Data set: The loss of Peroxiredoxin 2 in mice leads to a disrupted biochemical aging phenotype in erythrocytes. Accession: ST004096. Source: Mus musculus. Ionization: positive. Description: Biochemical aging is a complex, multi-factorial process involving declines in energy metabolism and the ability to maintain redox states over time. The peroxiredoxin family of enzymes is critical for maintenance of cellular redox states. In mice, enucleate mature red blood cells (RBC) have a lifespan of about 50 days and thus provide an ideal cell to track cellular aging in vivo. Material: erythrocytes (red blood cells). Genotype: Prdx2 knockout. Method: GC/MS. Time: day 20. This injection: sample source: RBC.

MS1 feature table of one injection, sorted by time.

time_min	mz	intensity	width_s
6.19	202.9	1.9e5	2
6.19	64.1	9.8e4	1
6.19	306.8	9.6e4	1
6.19	86.2	9.3e4	2
6.19	309.1	9.0e4	2
6.19	96.1	8.5e4	2
6.19	108.3	7.6e4	1
6.19	238.2	6.7e4	1
6.20	310.8	3.0e5	1
6.20	270.1	2.9e5	1
6.20	280.3	2.9e5	1
6.20	188.1	2.8e5	2
6.20	107.0	2.8e5	1
6.20	268.1	2.7e5	1
6.20	309.9	2.6e5	2
6.20	176.1	2.5e5	1
6.20	178.1	2.5e5	1
6.20	130.1	2.5e5	1
6.20	102.1	2.4e5	1
6.20	85.1	2.4e5	1
6.20	255.2	2.3e5	1
6.20	56.1	2.3e5	1
6.20	60.1	2.3e5	1
6.20	288.1	2.2e5	1
6.20	203.8	1.9e5	1
6.20	164.2	1.8e5	2
6.20	289.8	1.7e5	1
6.20	174.9	1.7e5	1
6.20	113.0	1.7e5	1
6.20	126.1	1.7e5	1
6.20	106.0	1.6e5	1
6.20	129.0	1.6e5	1
6.20	187.3	1.5e5	1
6.20	112.0	1.4e5	1
6.20	305.0	1.4e5	1
6.20	289.1	1.4e5	1
6.20	84.2	1.3e5	1
6.20	69.3	1.3e5	2
6.20	66.0	1.3e5	2
6.20	287.3	1.3e5	2
